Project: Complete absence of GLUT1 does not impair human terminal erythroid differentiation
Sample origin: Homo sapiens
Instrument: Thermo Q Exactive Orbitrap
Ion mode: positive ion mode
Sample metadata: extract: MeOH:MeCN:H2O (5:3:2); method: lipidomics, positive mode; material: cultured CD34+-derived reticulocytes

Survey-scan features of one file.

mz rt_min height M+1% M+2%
205.1104 3.10 5.7e4 - -
526.4309 3.10 4.3e4 - -
611.5391 3.12 1.8e5 - -
355.0691 3.12 6.5e4 - -
260.0564 3.12 4.2e4 - -
805.5541 3.12 4.1e4 - -
890.6573 3.14 1.1e5 - -
813.5496 3.14 1.1e5 47 -
165.0908 3.14 6.9e4 - -
146.1651 3.14 4.9e4 - -
473.2642 3.14 4.1e4 - -
849.6204 3.16 1.7e5 - -
140.9856 3.16 1.6e5 - -
874.6653 3.16 1.4e5 - -
141.9833 3.16 1.0e5 - -
181.0143 3.16 1.0e5 - -
158.9723 3.16 9.9e4 - -
279.1478 3.16 9.0e4 - -
260.1537 3.16 6.7e4 - -
447.3467 3.16 6.6e4 - -
200.0957 3.16 5.2e4 - -
157.9745 3.16 5.2e4 - -
183.0099 3.16 5.0e4 - -
225.1077 3.16 4.9e4 - -
165.0509 3.16 4.7e4 - -
482.4051 3.16 4.5e4 - -
260.1167 3.18 1.5e5 - -
217.1047 3.18 9.7e4 - -
241.0857 3.18 8.4e4 - -
184.1808 3.18 4.5e4 - -
177.0435 3.18 4.1e4 - -
263.1700 3.21 1.7e5 - -
261.1307 3.21 5.2e4 - -
806.6027 3.23 1.5e5 - -
861.6778 3.23 7.4e4 - -
790.5358 3.23 4.7e4 - -
197.0220 3.23 3.3e4 - -
756.5521 3.23 3.2e4 - -
158.0489 3.23 2.5e4 - -
219.0902 3.25 2.1e5 13 -
827.6644 3.25 8.3e4 - -
273.1671 3.25 4.6e4 - -
414.2697 3.25 4.1e4 - -
265.1683 3.25 3.0e4 - -
878.6984 3.29 1.7e5 - -
221.2223 3.29 3.2e4 - -
201.9756 3.29 2.8e4 - -
484.1555 3.32 5.2e4 - -
244.0605 3.32 4.4e4 - -
842.7157 3.32 3.9e4 - -
247.1138 3.32 3.2e4 - -
222.0649 3.32 3.2e4 - -
182.0221 3.32 2.9e4 - -
263.0915 3.34 5.4e4 - -
780.5501 3.34 3.8e4 - -
201.0023 3.34 2.1e4 - -
203.0339 3.36 4.3e4 - -
175.0642 3.36 3.3e4 - -
140.9957 3.36 2.6e4 - -
441.1887 3.38 3.2e4 - -
500.1295 3.38 2.5e4 - -
236.0122 3.38 2.3e4 - -
1116.2429 3.38 2.1e4 - -
601.4866 3.40 6.0e4 50 -
176.9831 3.40 3.4e4 - -
466.1453 3.40 3.1e4 - -
457.1372 3.40 2.4e4 - -
570.4565 3.40 2.0e4 - -
981.2780 3.42 5.5e4 - -
980.2778 3.42 4.7e4 - -
180.0453 3.42 2.8e4 - -
699.5954 3.45 2.2e5 - -
441.2246 3.47 2.3e5 - -
489.2247 3.47 1.2e5 34 -
216.9813 3.47 3.4e4 - -
415.1518 3.49 1.3e5 24 -
382.1707 3.49 5.5e4 - -
261.0881 3.49 4.0e4 - -
453.2248 3.49 3.5e4 - -
175.9853 3.49 2.7e4 - -
224.0260 3.49 2.4e4 - -
175.9547 3.49 2.4e4 - -
309.2271 3.49 2.0e4 - -
397.1411 3.51 9.5e4 - -
660.6137 3.51 7.2e4 55 -
727.6810 3.51 5.2e4 - -
471.2140 3.51 4.1e4 - -
468.3901 3.51 2.3e4 - -
435.1421 3.51 2.2e4 - -
440.3586 3.51 1.9e4 - -
423.2139 3.53 8.1e4 30 -
442.2283 3.53 6.2e4 - -
236.0725 3.53 3.1e4 - -
204.9951 3.53 3.1e4 - -
701.5584 3.53 2.9e4 - -
546.9555 3.53 2.5e4 - -
363.1565 3.58 3.6e4 - -
728.6841 3.58 2.9e4 - -
194.1540 3.58 2.1e4 - -
265.2162 3.58 1.9e4 - -
674.6294 3.60 5.4e4 - -
483.2718 3.64 9.4e4 - -
220.1696 3.64 3.9e4 - -
420.3322 3.64 2.9e4 - -
764.5223 3.64 2.4e4 - -
184.0734 3.64 2.4e4 - -
769.6732 3.66 6.4e4 66 -
457.1986 3.66 6.3e4 - -
790.5358 3.66 2.8e4 - -
804.7104 3.66 2.5e4 - -
343.2954 3.66 2.2e4 - -
211.1693 3.66 2.1e4 - -
240.1090 3.66 2.0e4 - -
966.7503 3.69 3.4e4 - -
732.5530 3.69 3.1e4 - -
499.2457 3.69 2.9e4 - -
559.4932 3.71 5.8e4 39 -
735.5720 3.71 4.1e4 - -
746.6048 3.71 2.6e4 - -
173.1173 3.71 2.0e4 - -
259.1904 3.73 2.3e4 - -
135.0837 3.75 5.5e4 - -
235.1693 3.75 4.6e4 - -
207.1380 3.75 3.5e4 - -
321.2060 3.75 2.3e4 - -
236.1645 3.75 2.3e4 - -
149.1325 3.75 2.2e4 - -
391.2577 3.75 2.1e4 - -
210.1488 3.77 2.7e4 - -
147.1168 3.77 2.6e4 - -
234.1335 3.77 2.6e4 - -
254.1386 3.77 2.3e4 - -
274.2739 3.80 6.4e4 - -
177.1274 3.80 4.7e4 - -
283.1539 3.80 4.5e4 - -
311.2944 3.80 3.8e4 - -
362.2170 3.80 3.5e4 - -
394.3469 3.80 2.7e4 - -
263.1640 3.80 2.6e4 - -
250.1438 3.80 2.5e4 - -
342.1782 3.80 2.5e4 - -
665.4601 3.80 2.2e4 - -
172.0968 3.80 2.2e4 - -
300.1804 3.80 2.1e4 - -
467.2621 3.82 1.9e5 - -
313.1433 3.82 1.1e5 23 -
492.4047 3.82 1.1e5 36 -
225.1961 3.82 8.3e4 - -
366.3730 3.82 4.8e4 - -
223.0966 3.82 4.0e4 - -
199.1693 3.82 4.0e4 - -
269.1383 3.82 3.9e4 - -
219.1382 3.82 3.7e4 - -
281.2474 3.82 3.7e4 - -
179.1430 3.82 3.0e4 - -
233.1536 3.82 2.8e4 - -
253.2161 3.82 2.8e4 - -
366.9754 3.82 2.8e4 - -
424.3633 3.82 2.7e4 - -
355.2844 3.82 2.6e4 - -
430.2435 3.82 2.6e4 - -
358.2201 3.82 2.2e4 - -
282.2791 3.82 2.1e4 - -
225.1485 3.84 4.2e4 - -
157.0860 3.84 3.8e4 - -
372.3198 3.84 3.3e4 - -
226.1801 3.84 3.2e4 - -
302.1962 3.84 2.8e4 - -
161.1324 3.84 2.7e4 - -
257.2110 3.84 2.6e4 - -
454.2358 3.84 2.5e4 - -
357.1908 3.84 2.5e4 - -
285.2059 3.84 2.5e4 - -
312.3258 3.84 2.4e4 - -
422.2536 3.84 2.4e4 - -
151.0965 3.84 2.3e4 - -
434.2385 3.84 2.3e4 - -
270.1701 3.84 2.3e4 - -
173.0961 3.86 8.2e4 - -
215.1279 3.86 5.5e4 - -
197.1173 3.86 5.3e4 - -
139.1117 3.86 4.3e4 - -
201.1122 3.86 4.1e4 - -
304.1754 3.86 4.0e4 - -
239.1641 3.86 3.6e4 - -
468.3897 3.86 3.1e4 - -
163.1481 3.86 2.7e4 - -
207.1016 3.86 2.5e4 - -
254.1750 3.86 2.4e4 - -
284.9723 3.88 1.3e5 - -
171.1015 3.88 6.8e4 - -
357.2787 3.88 6.4e4 - -
198.1489 3.88 6.2e4 - -
420.3187 3.88 4.1e4 - -
186.9955 3.88 3.9e4 - -
450.2485 3.88 3.7e4 - -
433.0046 3.88 2.9e4 - -
467.2432 3.88 2.7e4 - -
272.1493 3.88 2.7e4 - -
309.2270 3.88 2.6e4 - -
218.9433 3.88 2.6e4 - -
226.1437 3.88 2.6e4 - -
194.1540 3.88 2.5e4 - -
383.2212 3.88 2.4e4 - -
399.2268 3.88 2.3e4 - -
285.2980 3.90 1.3e5 - -
300.9462 3.90 5.0e4 - -
195.1017 3.90 4.5e4 - -
257.1387 3.90 3.5e4 - -
255.1227 3.90 3.2e4 - -
376.1866 3.90 2.5e4 - -
364.1965 3.90 2.3e4 - -
438.2753 3.93 6.7e4 - -
449.2728 3.93 5.1e4 - -
336.2015 3.93 4.9e4 - -
227.0832 3.93 3.3e4 - -
243.1591 3.93 3.2e4 - -
299.1852 3.93 2.9e4 - -
309.1695 3.93 2.8e4 - -
530.9816 3.93 2.7e4 - -
309.2060 3.93 2.7e4 - -
332.2066 3.93 2.6e4 - -
425.3626 3.93 2.3e4 - -
286.1649 3.93 2.2e4 - -
234.1488 3.93 2.0e4 - -
142.1420 3.95 3.7e4 - -
575.3197 3.95 3.7e4 - -
261.1484 3.95 3.4e4 - -
271.1539 3.95 3.4e4 - -
225.1849 3.95 2.6e4 - -
404.2279 3.95 2.4e4 - -
660.3527 3.97 8.4e4 46 -
202.9693 3.97 4.3e4 - -
376.2316 3.97 4.0e4 - -
301.1647 3.97 3.4e4 - -
313.1642 3.97 3.3e4 - -
464.9525 3.97 2.9e4 - -
231.1591 3.97 2.5e4 - -
460.2899 3.97 2.4e4 - -
570.4562 3.97 2.4e4 - -
794.4465 3.97 2.2e4 - -
431.2427 3.99 1.6e5 24 -
461.2894 3.99 1.5e5 30 -
341.1747 3.99 9.0e4 - -
299.1641 3.99 8.5e4 - -
156.1577 3.99 7.2e4 - -
437.2377 3.99 6.6e4 - -
490.3164 3.99 5.3e4 - -
149.0597 3.99 4.8e4 - -
170.1651 3.99 4.4e4 - -
284.1857 3.99 4.3e4 - -
468.2647 3.99 3.5e4 - -
401.2317 3.99 3.1e4 - -
159.1168 3.99 3.0e4 - -
339.1801 3.99 3.0e4 - -
502.2354 3.99 2.9e4 - -
209.1278 3.99 2.8e4 - -
414.1851 3.99 2.7e4 - -
169.0859 4.01 1.3e5 - -
184.1696 4.01 8.4e4 - -
334.1859 4.01 8.1e4 - -
155.1066 4.01 5.2e4 - -
205.0037 4.01 4.9e4 - -
643.3460 4.01 4.0e4 - -
225.1125 4.01 3.4e4 - -
734.3893 4.01 3.2e4 - -
281.1382 4.01 3.1e4 - -
241.2219 4.01 2.6e4 - -
229.1071 4.01 2.4e4 - -
337.2734 4.01 2.1e4 - -
283.1749 4.01 2.1e4 - -
396.2284 4.04 1.4e5 - -
183.1017 4.04 9.4e4 - -
574.3162 4.04 8.3e4 - -
227.1278 4.04 7.3e4 - -
179.1066 4.04 6.6e4 - -
136.1121 4.04 5.3e4 - -
720.4099 4.04 4.6e4 47 -
181.0859 4.04 4.3e4 - -
175.1117 4.04 4.0e4 - -
297.1696 4.04 3.9e4 - -
213.1121 4.04 3.9e4 - -
181.1699 4.04 3.8e4 - -
448.9784 4.04 3.8e4 - -
267.1716 4.04 3.7e4 - -
390.2121 4.04 3.5e4 - -
493.2584 4.04 3.5e4 - -
299.1494 4.04 3.3e4 - -
257.1680 4.04 3.1e4 - -
323.1851 4.04 2.9e4 - -
189.0909 4.04 2.9e4 - -
249.1486 4.04 2.8e4 - -
394.2487 4.04 2.3e4 - -
321.2055 4.04 2.2e4 - -
339.3451 4.06 8.6e4 - -
153.0909 4.06 7.8e4 - -
412.1880 4.06 7.6e4 - -
193.1223 4.06 6.1e4 - -
185.1172 4.06 4.9e4 - -
196.1333 4.06 4.5e4 - -
221.1172 4.06 4.3e4 - -
433.3310 4.06 4.1e4 - -
276.1442 4.06 3.6e4 - -
374.2172 4.06 3.4e4 - -
410.3257 4.06 3.4e4 - -
200.1281 4.06 3.2e4 - -
205.1224 4.06 3.1e4 - -
177.0910 4.06 3.0e4 - -
295.1539 4.06 2.9e4 - -
243.1232 4.06 2.9e4 - -
277.1798 4.06 2.9e4 - -
285.2423 4.06 2.8e4 - -
502.3732 4.06 2.8e4 - -
399.2488 4.06 2.6e4 - -
546.3996 4.06 2.6e4 - -
268.1039 4.06 2.5e4 - -
239.2005 4.06 2.4e4 - -
283.1170 4.06 2.3e4 - -
144.1383 4.06 2.2e4 - -
236.1644 4.06 1.9e4 - -
141.0910 4.08 5.1e4 - -
346.1859 4.10 2.6e4 - -
270.1699 4.10 2.4e4 - -
484.3841 4.10 2.3e4 - -
139.0389 4.10 2.1e4 - -
448.2690 4.12 1.8e5 - -
378.2174 4.12 1.1e5 - -
363.2528 4.12 4.4e4 - -
526.2808 4.12 3.8e4 - -
136.9401 4.12 2.9e4 - -
316.1755 4.12 2.7e4 - -
165.1274 4.12 2.6e4 - -
263.2369 4.12 2.6e4 - -
213.1595 4.12 2.4e4 - -
508.2907 4.12 2.1e4 - -
138.0913 4.14 1.7e5 - -
225.2091 4.14 1.5e5 - -
486.2757 4.14 6.9e4 - -
139.0753 4.14 6.8e4 - -
430.2589 4.14 6.1e4 - -
192.0735 4.14 4.8e4 - -
199.0965 4.14 3.8e4 - -
171.0651 4.14 3.3e4 - -
230.1393 4.14 2.9e4 - -
212.1282 4.14 2.8e4 - -
282.2790 4.14 2.4e4 - -
133.1012 4.14 2.1e4 - -
327.0081 4.14 2.1e4 - -
741.5251 4.17 2.4e4 - -
155.0702 4.19 2.7e4 - -
464.3731 4.21 2.8e4 - -
173.0810 4.21 2.3e4 - -
183.1381 4.23 2.7e4 - -
286.1647 4.23 2.4e4 - -
149.0961 4.25 3.1e4 - -
242.1386 4.25 3.0e4 - -
453.2242 4.25 2.4e4 - -
176.9831 4.25 2.2e4 - -
378.1993 4.27 9.1e4 - -
441.1883 4.27 2.8e4 - -
394.1955 4.27 2.6e4 - -
231.0683 4.30 5.8e4 - -
229.1435 4.30 5.3e4 - -
230.0239 4.30 4.4e4 - -
163.1117 4.30 3.7e4 - -
392.2280 4.30 3.6e4 - -
379.1304 4.30 3.4e4 - -
315.1803 4.30 3.4e4 - -
187.0965 4.30 3.2e4 - -
292.1753 4.30 3.0e4 - -
219.1744 4.30 2.9e4 - -
231.1591 4.30 2.7e4 - -
353.3412 4.30 2.7e4 - -
327.1802 4.30 2.6e4 - -
194.1540 4.30 2.5e4 - -
164.0917 4.30 2.2e4 - -
287.1488 4.30 2.1e4 - -
208.1180 4.32 7.0e4 - -
156.1383 4.32 4.4e4 - -
295.2268 4.32 3.4e4 - -
439.1880 4.32 3.1e4 - -
416.1553 4.32 2.9e4 - -
398.1446 4.32 2.6e4 - -
425.3624 4.32 2.5e4 - -
254.1387 4.32 2.4e4 - -
132.1431 4.32 2.3e4 - -
175.9852 4.32 2.2e4 - -
294.2064 4.32 2.2e4 - -
210.0841 4.34 5.7e4 - -
376.2316 4.34 4.3e4 - -
248.0347 4.34 4.1e4 - -
505.1983 4.34 3.9e4 - -
214.1438 4.34 3.5e4 - -
218.0099 4.34 3.4e4 - -
332.1702 4.34 3.4e4 - -
288.2533 4.34 3.0e4 - -
267.1954 4.34 2.9e4 - -
250.1437 4.34 2.6e4 - -
172.0968 4.34 2.4e4 - -
132.1433 4.34 2.3e4 - -
